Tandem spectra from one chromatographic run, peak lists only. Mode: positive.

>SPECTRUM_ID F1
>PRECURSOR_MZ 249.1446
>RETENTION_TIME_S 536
m/z (Th)   I (%)
165.0909   3
150.0645   6
149.0596   57
147.0816   3
132.0569   3
131.0520   9
122.0671   6
121.0646   100
119.0831   3
119.0474   8
111.0093   3
109.0281   4
107.0861   3
107.0462   12
106.0615   2
105.0516   2
103.0536   10
101.0266   2
95.0113    5
94.0717    3
93.0697    49
92.0615    4
91.0530    39
85.0645    25
81.0334    4
79.0534    4
77.0380    8
57.0658    2

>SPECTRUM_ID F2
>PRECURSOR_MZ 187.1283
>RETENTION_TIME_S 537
m/z (Th)   I (%)
144.0535   4
141.1286   38
127.0783   4
113.0740   4
86.0652    5
85.0642    100
81.0703    6
69.0344    25
67.0551    6

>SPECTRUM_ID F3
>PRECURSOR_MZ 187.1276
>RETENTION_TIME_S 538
m/z (Th)   I (%)
141.1266   39
99.0832    3
86.0672    6
85.0649    100
81.0719    3
69.0344    38
57.0694    5

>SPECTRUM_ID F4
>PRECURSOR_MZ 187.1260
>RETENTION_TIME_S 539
m/z (Th)   I (%)
142.1313   8
141.1294   37
127.0765   4
86.0679    8
85.0646    100
81.0719    7
70.0361    2
69.0336    39
57.0690    8

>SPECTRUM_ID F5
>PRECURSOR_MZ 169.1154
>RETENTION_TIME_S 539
m/z (Th)   I (%)
142.1316   4
141.1289   17
127.0767   5
99.0764    4
86.0675    13
85.0647    100
81.0706    17
79.0530    5
70.0359    8
69.0335    76
67.0550    10
57.0689    14

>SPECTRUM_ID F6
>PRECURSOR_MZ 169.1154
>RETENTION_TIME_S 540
m/z (Th)   I (%)
141.1292   16
127.0734   4
99.0821    4
87.0710    4
86.0699    4
85.0647    87
81.0705    18
79.0537    5
70.0392    4
69.0345    100
67.0518    5
57.0700    16

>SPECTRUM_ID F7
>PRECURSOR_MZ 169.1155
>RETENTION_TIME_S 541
m/z (Th)   I (%)
141.1257   16
127.0735   5
99.0816    8
86.0699    6
85.0649    100
81.0741    9
71.0465    4
69.0342    65
67.0538    10
57.0693    23

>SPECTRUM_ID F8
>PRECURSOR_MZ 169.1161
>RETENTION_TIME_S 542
m/z (Th)   I (%)
141.1277   9
140.9996   4
127.0760   10
99.0792    6
86.0665    7
85.0634    100
81.0681    8
79.0544    5
69.0347    52
67.0581    7
57.0702    17

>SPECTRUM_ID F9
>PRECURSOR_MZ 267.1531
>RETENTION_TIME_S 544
m/z (Th)   I (%)
193.0842   5
175.0703   5
165.1318   6
165.0913   6
158.1102   5
147.1167   8
147.0744   7
139.0693   6
138.1356   9
137.1306   100
129.0686   6
125.0569   6
119.0887   8
111.0077   78
110.1067   8
109.1027   12
107.0826   12
105.0719   10
96.0894    8
95.0868    60
93.0687    8
85.0644    13
83.0122    6
81.0702    97
69.0674    13
67.0551    10
65.0395    7

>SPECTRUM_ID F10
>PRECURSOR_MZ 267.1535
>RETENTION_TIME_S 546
m/z (Th)   I (%)
175.0733   7
165.1021   9
155.1389   13
147.1123   17
138.1368   10
137.1332   78
121.0980   7
113.0172   7
112.0182   6
111.0097   60
109.1018   14
109.0633   7
107.0855   11
105.0661   7
97.1047    6
95.0843    57
85.0654    7
83.0461    8
82.0760    5
81.0697    100
69.0676    13
69.0333    6
67.0548    11

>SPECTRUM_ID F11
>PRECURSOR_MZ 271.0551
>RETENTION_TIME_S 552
m/z (Th)   I (%)
165.1285   11
163.1397   11
161.1033   11
153.0146   16
141.1246   12
137.1341   100
137.0596   36
133.0986   10
131.0833   10
123.1156   9
119.0470   10
109.1017   14
109.0657   10
107.0845   18
101.0200   12
99.0074    22
95.0848    47
85.0654    17
83.0874    15
81.0697    67
71.0105    21

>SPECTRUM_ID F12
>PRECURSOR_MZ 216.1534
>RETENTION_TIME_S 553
m/z (Th)   I (%)
97.0650    100
93.0681    5
85.0647    24
79.0535    6
69.0705    17

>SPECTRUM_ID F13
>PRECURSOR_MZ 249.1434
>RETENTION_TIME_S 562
m/z (Th)   I (%)
151.0755   8
147.0781   5
129.0699   5
121.0675   5
119.0931   4
105.0730   5
101.0600   11
95.0929    5
95.0128    100
93.0696    5
91.0489    4
85.0663    13
83.0470    5
81.0691    11
77.0408    6
69.0322    5

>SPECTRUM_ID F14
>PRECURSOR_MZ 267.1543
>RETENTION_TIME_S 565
m/z (Th)   I (%)
203.1504   6
186.1758   5
175.0732   7
165.1294   6
165.0930   7
150.0638   7
149.0594   100
147.0800   26
129.0689   8
127.1256   6
122.0706   8
121.0665   85
120.0888   10
119.0859   11
117.0689   10
107.0849   9
105.0692   17
103.0538   17
95.0849    14
95.0464    13
93.0692    46
91.0567    27
85.0646    75
85.0303    6
81.0695    9
79.0518    9
69.0702    6
69.0309    17

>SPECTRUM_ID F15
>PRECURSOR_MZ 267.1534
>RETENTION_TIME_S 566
m/z (Th)   I (%)
165.0939   8
151.1094   5
150.0629   8
149.0609   73
147.0816   20
137.1269   5
123.0421   5
121.0650   100
119.0835   20
109.0963   8
107.0492   6
105.0756   10
105.0512   6
103.0553   10
95.0851    14
95.0487    9
94.0747    9
93.0701    57
91.0538    29
86.0682    10
85.0644    69
83.0531    6
81.0700    8
81.0318    8
79.0539    8
77.0390    6
69.0320    8
57.0658    5

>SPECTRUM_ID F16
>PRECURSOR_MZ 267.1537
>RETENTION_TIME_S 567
m/z (Th)   I (%)
150.0632   13
149.0591   60
147.0826   6
143.0846   6
137.0581   5
127.1096   6
122.0674   8
121.0643   100
119.0864   14
117.0686   6
107.0829   7
107.0491   8
105.0715   8
103.0568   15
95.0855    13
94.0698    5
93.0695    45
91.0557    17
86.0682    5
85.0635    75
84.0539    5
83.0588    6
81.0689    18
79.0521    9
77.0384    14
69.0334    10
67.0586    6
57.0689    6

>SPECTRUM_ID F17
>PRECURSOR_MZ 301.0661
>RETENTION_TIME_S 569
m/z (Th)   I (%)
287.0500   20
286.0468   100
259.0497   8
258.0507   18
249.1375   7
175.1354   6
167.0731   7
165.0998   18
149.0589   19
147.0741   13
137.1304   17
127.1125   7
123.1238   8
121.0680   8
119.0845   8
93.0696    10
86.0693    8
85.0648    47
81.0679    13
81.0313    7
79.0553    6
71.0551    6
57.0746    10

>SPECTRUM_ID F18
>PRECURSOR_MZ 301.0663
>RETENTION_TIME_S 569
m/z (Th)   I (%)
301.0684   100
288.0475   3
287.0498   11
286.0475   68
258.0543   11
237.1129   3
189.0896   4
175.0720   5
167.0693   4
149.0601   19
148.1666   4
147.1125   3
147.0783   6
137.1397   7
137.0935   6
121.0691   10
119.0848   5
107.0844   4
105.0655   4
95.0857    6
93.0682    3
85.0636    24
77.0477    4

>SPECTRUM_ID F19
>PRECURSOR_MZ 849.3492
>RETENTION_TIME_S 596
m/z (Th)   I (%)
705.2884   5
471.1381   6
381.2540   6
380.2133   26
379.4612   5
379.2091   81
377.1929   9
363.1939   5
362.2079   18
361.1978   40
344.2014   5
343.1933   7
333.2069   14
329.1873   4
326.1388   6
326.0890   6
325.0909   44
315.2042   8
195.0649   6
184.1377   16
183.1393   100
165.1628   4
165.1237   18
164.0462   5
163.0404   35
147.0636   10
137.1284   5
85.0285    5

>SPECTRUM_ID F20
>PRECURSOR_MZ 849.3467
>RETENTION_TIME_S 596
m/z (Th)   I (%)
515.8772   4
498.2313   3
471.1365   5
382.3703   3
381.2101   4
380.2078   15
379.2115   79
377.1883   3
363.1944   3
362.2156   10
361.2004   47
343.1891   7
333.2694   3
326.0985   5
325.0959   32
315.1924   8
309.0961   5
184.1398   21
183.1377   100
165.1280   19
163.0387   18
147.0695   3
137.1323   9
129.0543   3
71.0515    3

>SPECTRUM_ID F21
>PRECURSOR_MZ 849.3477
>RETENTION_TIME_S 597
m/z (Th)   I (%)
703.2806   4
525.2776   4
471.1530   7
381.2065   5
380.2156   21
379.3420   2
379.2122   86
378.2283   3
363.1881   4
362.2045   8
361.2003   48
343.1944   8
333.2125   5
326.0955   9
325.2134   3
325.0922   46
315.1900   9
307.1180   3
231.1512   3
201.1586   3
195.0655   4
184.1427   16
183.1376   100
165.1274   15
163.0399   18
147.0647   3
137.1321   12
129.0522   2

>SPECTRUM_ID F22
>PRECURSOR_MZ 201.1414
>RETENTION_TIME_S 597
m/z (Th)   I (%)
155.1421   5
147.1154   6
144.0848   2
138.1343   3
137.1329   27
121.1040   4
119.0833   5
109.1008   13
109.0630   3
107.0822   5
105.0686   11
99.0784    3
96.0889    6
95.0850    85
93.0677    4
91.0555    4
85.0650    5
83.0852    2
82.0740    8
81.0697    100
79.0534    11
69.0691    18
67.0549    15
65.0397    2

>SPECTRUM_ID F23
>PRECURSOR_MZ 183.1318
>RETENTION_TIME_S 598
m/z (Th)   I (%)
138.1402   3
137.1321   16
121.1073   3
109.0995   7
108.0880   3
107.0854   5
105.0726   8
96.0872    3
95.0857    66
95.0502    3
93.0688    7
91.0519    4
85.0645    3
82.0725    4
81.0696    100
79.0558    13
77.0311    3
69.0694    20
67.0537    16

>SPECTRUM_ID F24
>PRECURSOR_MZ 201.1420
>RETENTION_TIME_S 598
m/z (Th)   I (%)
155.1427   5
147.1183   3
138.1359   3
137.1325   29
121.1012   4
119.0838   2
109.1011   11
107.0859   6
105.0697   13
99.0815    6
96.0901    4
95.0856    75
94.0732    2
93.0696    4
91.0520    3
85.0655    6
82.0744    6
81.0697    100
79.0547    8
69.0705    16
68.0583    2
67.0547    8

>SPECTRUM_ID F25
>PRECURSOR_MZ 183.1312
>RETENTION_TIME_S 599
m/z (Th)   I (%)
147.1142   2
137.1308   23
123.1167   2
119.0835   4
109.1028   5
107.0842   6
105.0693   7
96.0864    5
95.0859    74
93.0736    3
91.0566    2
82.0710    5
81.0698    100
80.0646    3
79.0531    13
77.0377    3
70.0825    2
69.0692    18
67.0542    15

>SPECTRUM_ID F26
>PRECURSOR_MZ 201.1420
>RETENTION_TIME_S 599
m/z (Th)   I (%)
155.1438   4
147.1152   5
138.1367   4
137.1329   23
123.1158   2
119.0824   2
109.1003   10
109.0657   3
107.0856   4
105.0698   9
99.0803    5
96.0880    6
95.0860    70
93.0683    4
85.0643    8
82.0740    4
81.0697    100
79.0542    9
69.0689    16
67.0532    8

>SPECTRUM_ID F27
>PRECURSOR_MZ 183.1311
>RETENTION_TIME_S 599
m/z (Th)   I (%)
147.1157   2
137.1331   22
123.1175   2
121.1034   2
109.1000   12
107.0862   3
105.0709   7
96.0865    5
95.0853    74
93.0689    4
91.0537    3
82.0726    7
81.0697    100
79.0531    11
69.0695    16
67.0542    14

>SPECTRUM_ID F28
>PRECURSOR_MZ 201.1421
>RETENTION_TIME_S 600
m/z (Th)   I (%)
155.1427   4
147.1149   3
138.1359   4
137.1323   26
123.1157   2
109.0999   9
107.0857   5
105.0692   9
99.0805    5
96.0888    5
95.0857    68
93.0709    3
85.0640    7
82.0742    4
81.0696    100
79.0534    10
69.0691    20
67.0543    9

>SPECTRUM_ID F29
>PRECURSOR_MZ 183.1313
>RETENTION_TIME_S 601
m/z (Th)   I (%)
147.1179   3
137.1326   17
123.1175   2
121.1008   2
119.0848   3
109.1026   5
107.0870   2
105.0702   6
95.0852    62
93.0694    4
82.0715    4
81.0695    100
79.0537    13
70.0741    2
69.0710    16
67.0535    18

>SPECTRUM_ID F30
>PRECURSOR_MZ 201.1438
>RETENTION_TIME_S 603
m/z (Th)   I (%)
155.1427   4
147.1185   3
137.1326   25
121.1018   2
119.0873   2
109.1019   10
107.0861   4
105.0707   8
99.0818    4
96.0895    5
95.0848    69
93.0708    2
85.0637    9
82.0735    6
81.0696    100
79.0565    6
69.0695    13
67.0535    9

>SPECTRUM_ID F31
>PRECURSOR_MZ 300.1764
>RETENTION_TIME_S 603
m/z (Th)   I (%)
184.0679   8
183.0648   100
166.0544   4
165.0543   11
163.0777   6
141.0589   3
137.1265   4
137.0570   8
135.0789   4
124.0472   3
123.0441   39
117.0677   5
95.0485    11
85.0634    20
81.0715    5
79.0505    3
65.0438    4

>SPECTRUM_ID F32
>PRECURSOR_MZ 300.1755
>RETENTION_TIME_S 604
m/z (Th)   I (%)
185.0774   4
184.1041   2
184.0683   12
183.0646   100
179.1242   2
166.0556   5
165.0548   16
163.0737   3
141.0561   3
137.1335   6
137.1065   2
137.0609   4
135.0773   6
127.0732   2
125.0240   5
124.0463   5
123.0446   39
109.0631   3
107.0800   3
95.0489    9
93.0669    3
91.0471    2
85.0659    12
81.0724    4
67.0536    4

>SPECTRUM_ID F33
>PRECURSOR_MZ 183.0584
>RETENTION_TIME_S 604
m/z (Th)   I (%)
165.0582   2
147.1176   3
137.1330   22
125.0234   4
123.1155   3
123.0482   6
109.0986   7
105.0684   7
96.0859    5
95.0852    81
95.0485    17
93.0680    5
91.0539    6
83.0128    3
82.0736    2
81.0692    100
81.0339    4
79.0532    13
78.0405    2
77.0372    8
69.0686    23
67.0536    31
65.0404    6

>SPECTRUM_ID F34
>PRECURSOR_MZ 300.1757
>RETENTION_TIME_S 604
m/z (Th)   I (%)
184.0670   9
183.0660   100
177.1269   2
166.0543   4
165.0548   24
163.0771   3
163.0355   2
143.0852   2
141.0527   3
138.0604   2
137.1307   7
137.0572   5
125.0246   5
124.0464   3
123.0442   57
121.0633   3
119.0833   3
117.0656   4
109.0614   4
107.0859   3
105.0341   4
99.0425    3
95.0890    3
95.0507    17
93.0708    2
85.0656    18
81.0692    4
67.0531    5

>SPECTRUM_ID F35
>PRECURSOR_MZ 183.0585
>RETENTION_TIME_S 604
m/z (Th)   I (%)
147.1123   4
137.1340   24
125.0242   8
123.0439   11
119.0942   5
109.1356   5
109.0990   9
109.0642   14
107.0843   5
105.0737   7
105.0477   8
97.0744    5
96.0898    5
95.0857    86
95.0491    27
94.0706    5
93.0700    11
91.0524    19
85.0631    5
83.0086    6
82.0731    10
81.0704    100
81.0343    7
79.0528    26
77.0402    11
69.0711    12
67.0534    42
65.0398    4

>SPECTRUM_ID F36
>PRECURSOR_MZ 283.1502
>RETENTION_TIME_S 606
m/z (Th)   I (%)
184.0651   9
183.1214   11
183.0661   82
165.0531   36
163.0749   10
159.1069   6
153.1370   6
145.0625   6
137.0619   16
135.0769   14
125.0349   6
123.0452   100
121.0637   7
119.0510   6
117.0682   13
111.0442   8
106.0353   7
105.0749   7
105.0325   45
97.0910    5
95.0480    44
93.0682    12
91.0525    7
85.0642    33
79.0552    10
67.0524    6
65.0383    6
57.0681    7

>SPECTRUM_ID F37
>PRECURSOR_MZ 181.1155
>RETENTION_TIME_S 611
m/z (Th)   I (%)
164.1122   7
163.1091   31
148.0828   7
145.1037   19
139.0764   14
135.1171   84
135.0810   14
130.0762   7
125.0570   10
123.0824   10
121.1015   62
121.0643   22
119.0867   20
111.0395   9
109.1009   7
108.0907   11
107.0868   100
106.0781   11
105.0696   37
97.0618    15
95.0872    31
93.0720    77
91.0551    32
81.0698    32
79.0543    40
77.0385    17
69.0713    11
67.0533    29

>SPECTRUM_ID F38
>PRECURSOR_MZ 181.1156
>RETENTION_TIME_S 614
m/z (Th)   I (%)
163.1130   29
145.0990   22
139.0768   9
136.1162   7
135.1167   58
130.0751   7
125.0583   7
122.1049   11
121.1001   42
121.0639   18
120.0923   9
119.0855   14
111.0439   9
109.0972   7
107.0858   100
105.0696   32
95.0859    48
95.0509    6
94.0698    8
93.0704    68
91.0548    28
83.0851    9
81.0699    34
79.0532    33
77.0378    19
73.0358    6
69.0698    18
67.0537    15

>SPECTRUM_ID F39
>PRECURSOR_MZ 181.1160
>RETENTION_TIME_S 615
m/z (Th)   I (%)
163.1133   22
148.0852   7
145.1004   24
139.0764   9
135.1173   100
130.0756   10
123.0798   8
122.1053   8
121.1016   51
121.0630   32
119.0833   25
111.0376   7
108.0876   17
107.0858   100
107.0503   10
105.0702   32
97.0657    20
95.0859    35
94.0735    7
93.0693    85
91.0533    54
83.0491    10
81.0695    33
79.0536    47
77.0391    16
69.0691    25
69.0345    9
67.0546    7

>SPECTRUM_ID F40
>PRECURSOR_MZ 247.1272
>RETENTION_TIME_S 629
m/z (Th)   I (%)
138.0989   5
137.0941   22
133.0720   5
109.0999   15
109.0718   7
96.0178    5
95.0863    5
95.0489    10
95.0124    100
91.0712    5
81.0703    8
67.0570    5

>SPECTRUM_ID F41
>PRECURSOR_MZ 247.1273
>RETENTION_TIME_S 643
m/z (Th)   I (%)
229.1255   5
163.0758   37
149.0575   4
146.0637   4
145.0645   20
137.0930   6
136.0811   5
135.0805   25
131.0609   4
121.0638   9
118.0723   4
117.0695   14
115.0543   11
107.0855   15
96.0532    4
95.0487    32
95.0125    31
93.0706    6
91.0591    9
86.0662    4
85.0649    100
83.0502    5
81.0614    5
81.0298    6
79.0544    9
77.0430    4
67.0532    17
65.0381    6

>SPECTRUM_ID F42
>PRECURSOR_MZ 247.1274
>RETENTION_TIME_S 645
m/z (Th)   I (%)
164.0753   8
163.0752   55
148.0554   3
147.0523   5
145.0644   28
137.0930   4
136.0825   6
135.0809   43
121.0651   7
119.0509   6
118.0721   4
117.0702   27
115.0538   12
107.0855   19
105.0703   4
95.0484    55
95.0125    50
93.0702    5
91.0528    6
86.0667    5
85.0646    100
83.0478    6
81.0319    4
79.0536    11
69.0766    3
67.0527    16
58.0712    3
57.0690    15

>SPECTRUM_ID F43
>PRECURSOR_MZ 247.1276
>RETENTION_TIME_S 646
m/z (Th)   I (%)
165.0874   3
164.0747   4
163.0759   54
147.0456   4
146.0656   4
145.0663   18
137.0911   4
136.0824   3
135.0782   34
119.0828   4
117.0705   20
115.0576   5
107.0859   9
105.1079   4
105.0670   6
96.0620    3
96.0186    4
95.0490    40
95.0126    43
94.0683    4
93.0677    8
91.0551    12
86.0670    3
85.0640    100
81.0320    6
79.0551    8
67.0530    15
57.0698    12

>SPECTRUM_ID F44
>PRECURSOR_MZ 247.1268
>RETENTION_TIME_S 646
m/z (Th)   I (%)
178.0889   4
164.0799   8
163.0775   61
149.1107   4
148.0558   4
147.0458   7
146.0682   4
145.0650   25
135.0776   37
121.0628   10
117.0687   27
115.0551   10
109.1014   5
107.0860   15
105.0726   5
96.0530    4
95.0488    50
95.0129    61
93.0686    6
92.0620    4
91.0524    11
86.0685    8
85.0636    100
83.0489    6
81.0352    6
79.0525    10
67.0526    26
57.0694    8

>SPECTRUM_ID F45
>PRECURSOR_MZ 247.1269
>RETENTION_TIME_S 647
m/z (Th)   I (%)
173.0912   3
164.0808   3
163.0752   36
161.0783   3
147.0457   3
145.0644   18
137.0938   3
136.0877   4
135.0800   27
122.0667   6
121.0618   9
119.0484   5
117.0699   16
115.0530   6
109.1062   4
107.0850   10
105.0695   3
95.0490    36
95.0131    36
93.0685    3
91.0541    9
86.0666    6
85.0653    100
83.0477    3
79.0542    3
67.0538    12
57.0736    5

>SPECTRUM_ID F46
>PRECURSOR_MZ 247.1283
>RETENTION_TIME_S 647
m/z (Th)   I (%)
191.0737   6
173.0565   7
164.0837   5
163.1547   4
163.0751   46
149.0801   5
147.0443   4
145.0633   22
137.0559   4
136.0829   8
135.0812   30
121.0683   4
118.0687   5
117.0698   23
115.0606   7
108.0884   4
107.0853   18
97.0311    4
96.0302    4
95.0491    50
95.0127    32
91.0536    8
86.0639    6
85.0641    100
81.0351    7
79.0554    11
67.0550    17
57.0698    10

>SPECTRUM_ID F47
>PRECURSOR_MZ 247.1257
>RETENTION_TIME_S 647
m/z (Th)   I (%)
163.0762   46
157.0988   6
156.0908   8
145.0649   28
137.0945   6
136.0830   6
135.0817   36
121.0634   9
119.0505   6
117.0680   22
115.0553   7
109.1046   9
107.0849   17
105.0698   12
95.0494    43
95.0119    52
93.0688    5
91.0533    11
86.0709    9
85.0645    100
83.0522    6
81.0334    12
79.0541    14
69.0350    5
67.0552    10
58.0738    5
57.0712    8

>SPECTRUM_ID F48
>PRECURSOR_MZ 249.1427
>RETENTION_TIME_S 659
m/z (Th)   I (%)
165.0883   28
157.0856   5
137.0946   8
121.0589   6
107.0857   12
105.0705   6
96.0198    5
95.0126    100
91.0553    9
86.0654    11
85.0639    89
83.0499    10
67.0232    7
57.0697    9

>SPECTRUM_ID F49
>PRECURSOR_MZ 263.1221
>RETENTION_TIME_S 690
m/z (Th)   I (%)
245.1312   3
217.1218   6
179.0694   12
161.0922   3
161.0593   4
153.0893   5
151.0749   6
133.0596   6
123.0773   3
119.0863   2
112.0480   7
111.0444   95
109.0652   5
107.0864   2
105.0745   2
97.0286    9
95.0857    2
95.0125    51
93.0370    2
86.0692    5
85.0647    100
83.0474    5
69.0334    6
58.0780    2
57.0702    8

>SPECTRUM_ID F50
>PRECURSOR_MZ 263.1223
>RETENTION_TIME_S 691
m/z (Th)   I (%)
217.1233   6
179.0695   9
163.0395   2
161.0630   3
153.0916   10
151.0715   7
133.0608   4
112.0474   6
111.0438   100
109.0668   2
105.0683   3
97.0301    5
95.0131    51
93.0343    2
86.0673    6
85.0645    86
83.0491    6
69.0330    5
57.0707    7

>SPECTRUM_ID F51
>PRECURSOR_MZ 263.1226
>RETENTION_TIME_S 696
m/z (Th)   I (%)
217.1246   4
179.0711   8
161.0597   4
153.0898   7
151.0727   5
133.0650   3
112.0479   7
111.0438   100
105.0683   4
97.0281    7
95.0125    47
86.0675    4
85.0643    85
83.0489    3
57.0697    7

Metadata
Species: Myoporum montanum
Instrument: micrOTOF-Q II
Sample: phylogenetic clade: ag; setting: widespread; material: leaf extract
Study: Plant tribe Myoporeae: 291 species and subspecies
